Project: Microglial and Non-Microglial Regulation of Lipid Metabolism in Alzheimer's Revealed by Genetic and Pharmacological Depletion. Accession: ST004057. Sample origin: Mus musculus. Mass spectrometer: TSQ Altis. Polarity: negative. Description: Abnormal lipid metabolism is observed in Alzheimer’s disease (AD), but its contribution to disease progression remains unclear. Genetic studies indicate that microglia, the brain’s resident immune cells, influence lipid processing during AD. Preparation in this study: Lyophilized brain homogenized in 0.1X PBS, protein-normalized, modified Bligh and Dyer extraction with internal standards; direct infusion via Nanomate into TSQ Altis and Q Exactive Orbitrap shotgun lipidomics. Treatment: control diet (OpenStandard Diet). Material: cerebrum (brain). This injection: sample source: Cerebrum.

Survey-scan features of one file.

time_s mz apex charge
2 852.7 2.0e4 -
3 849.9 2.1e4 -
3 899.5 1.8e4 -
3 843.8 1.5e4 -
4 923.7 1.5e4 -
4 615.0 1.4e4 -
4 897.2 1.3e4 -
4 746.0 1.2e4 -
4 875.6 1.1e4 -
4 713.8 8.5e3 -
4 905.2 8.3e3 -
4 662.3 5.4e3 -
5 958.1 2.0e4 -
5 906.4 1.6e4 -
5 741.1 1.6e4 -
5 802.4 1.3e4 -
5 645.8 1.0e4 -
5 972.8 9.7e3 -
5 908.5 9.0e3 -
5 936.7 8.5e3 -
6 788.8 2.9e4 -
6 701.6 2.1e4 -
6 696.1 1.8e4 -
6 900.1 1.2e4 -
6 755.6 1.0e4 -
6 614.4 1.0e4 -
6 803.0 1.0e4 -
6 695.1 8.6e3 -
6 605.7 8.3e3 -
6 729.0 2.6e4 -
6 743.3 1.8e4 -
6 905.4 1.7e4 -
6 902.9 1.6e4 -
6 795.1 1.5e4 -
6 882.9 1.3e4 -
6 986.2 1.3e4 -
6 925.5 1.3e4 -
6 601.0 1.2e4 -
6 918.0 1.1e4 1
7 823.9 1.7e4 -
7 908.0 1.6e4 -
7 620.0 1.5e4 -
7 936.3 1.4e4 -
7 653.0 1.3e4 -
7 923.0 1.1e4 -
7 672.8 9.9e3 -
7 783.0 9.0e3 -
7 957.7 8.8e3 -
7 668.4 4.3e3 -
8 925.0 2.3e4 -
8 939.8 2.0e4 -
8 932.8 1.7e4 1
8 612.1 1.7e4 -
8 639.2 1.6e4 -
8 967.3 1.5e4 -
8 640.7 1.3e4 -
8 828.9 1.3e4 -
8 648.1 9.6e3 -
8 634.7 8.1e3 -
8 733.9 8.0e3 -
8 638.3 7.2e3 -
8 910.1 6.6e3 -
9 806.5 3.5e4 -
9 825.6 2.4e4 -
9 689.2 1.8e4 -
9 671.1 1.7e4 -
9 974.6 1.6e4 -
9 912.5 1.4e4 -
9 702.8 1.3e4 -
9 941.9 1.2e4 -
9 916.0 1.2e4 -
9 952.4 1.1e4 -
9 637.2 9.8e3 -
9 602.9 9.3e3 -
10 904.7 2.3e4 -
10 995.3 1.6e4 -
10 805.6 1.6e4 -
10 688.4 1.2e4 -
10 737.8 1.2e4 -
10 911.0 1.2e4 -
10 984.0 6.6e3 -
10 720.6 3.1e4 -
10 826.3 1.8e4 1
10 993.1 1.7e4 -
10 889.7 1.6e4 -
10 667.3 1.5e4 -
10 896.2 1.5e4 -
10 785.6 1.3e4 -
10 657.3 1.2e4 -
10 616.3 1.0e4 -
10 854.9 9.7e3 -
11 873.3 2.5e4 -
11 792.0 2.2e4 -
11 749.7 2.0e4 -
11 871.3 1.9e4 -
11 732.6 1.9e4 -
11 673.1 1.9e4 -
11 651.2 1.8e4 -
11 883.9 1.7e4 -
11 954.3 1.7e4 -
11 742.3 1.5e4 -
11 735.4 1.4e4 -
11 627.0 1.3e4 -
11 691.8 1.3e4 -
11 632.1 1.3e4 -
11 677.6 1.1e4 -
11 663.8 1.1e4 -
11 992.1 1.1e4 -
11 612.5 8.9e3 -
11 690.1 7.7e3 -
12 684.7 3.1e4 -
12 731.2 1.8e4 -
12 951.1 1.8e4 -
12 806.9 1.7e4 -
12 913.0 1.5e4 -
12 782.0 1.2e4 -
12 972.1 1.2e4 -
13 821.2 1.7e4 -
13 823.1 1.5e4 -
13 870.6 1.2e4 -
13 743.8 9.4e3 -
14 798.5 2.1e4 -
14 910.2 1.8e4 1
14 613.5 1.6e4 -
14 998.5 1.5e4 -
14 682.2 1.5e4 -
14 942.0 1.2e4 -
14 619.9 4.6e3 -
14 809.3 2.4e4 -
14 786.3 2.2e4 -
14 961.6 2.2e4 -
14 870.9 2.1e4 -
14 723.3 2.0e4 1
14 770.3 1.8e4 -
14 887.4 1.7e4 -
14 946.4 1.7e4 -
14 694.7 1.6e4 -
14 855.4 1.4e4 -
14 905.1 1.4e4 -
14 858.4 1.4e4 -
14 756.2 1.1e4 -
14 629.0 1.0e4 -
15 797.1 1.8e4 -
15 978.8 1.7e4 -
15 876.0 1.6e4 -
15 903.4 1.5e4 1
15 966.2 1.4e4 -
15 830.1 1.4e4 -
15 933.3 1.3e4 -
15 610.2 1.2e4 -
16 917.5 2.4e4 -
16 906.4 1.8e4 -
16 915.4 1.6e4 -
16 761.8 1.6e4 -
16 700.8 1.6e4 -
16 698.2 1.5e4 -
16 628.2 1.3e4 -
16 608.1 1.2e4 -
17 885.1 4.4e4 -
17 997.2 3.2e4 -
17 787.0 2.8e4 -
17 963.5 2.7e4 1
17 975.1 2.7e4 -
17 957.5 2.6e4 -
17 649.1 2.4e4 -
17 899.2 1.9e4 -
17 937.0 1.7e4 -
17 732.2 1.6e4 -
17 901.2 1.1e4 -
17 921.8 1.1e4 -
18 666.9 2.6e4 -
18 951.7 2.2e4 -
18 856.0 1.7e4 -
18 677.6 1.1e4 -
18 697.4 2.5e4 -
18 881.1 2.2e4 1
18 991.5 2.2e4 1
18 867.3 2.2e4 -
18 949.9 2.0e4 -
18 980.1 1.5e4 -
18 632.3 1.4e4 -
19 760.2 3.6e4 -
19 690.4 3.4e4 -
19 964.4 2.9e4 -
19 923.8 2.6e4 -
19 616.6 2.3e4 -
19 981.0 2.3e4 -
19 983.3 2.2e4 -
19 894.5 1.9e4 -
19 650.4 1.9e4 -
19 635.5 1.7e4 -
20 876.9 4.0e4 -
20 944.9 3.2e4 -
20 711.1 3.1e4 -
20 897.5 2.8e4 -
20 801.1 2.6e4 -
20 902.6 2.3e4 -
20 641.3 2.0e4 -
20 944.0 1.6e4 -
20 940.0 1.4e4 -
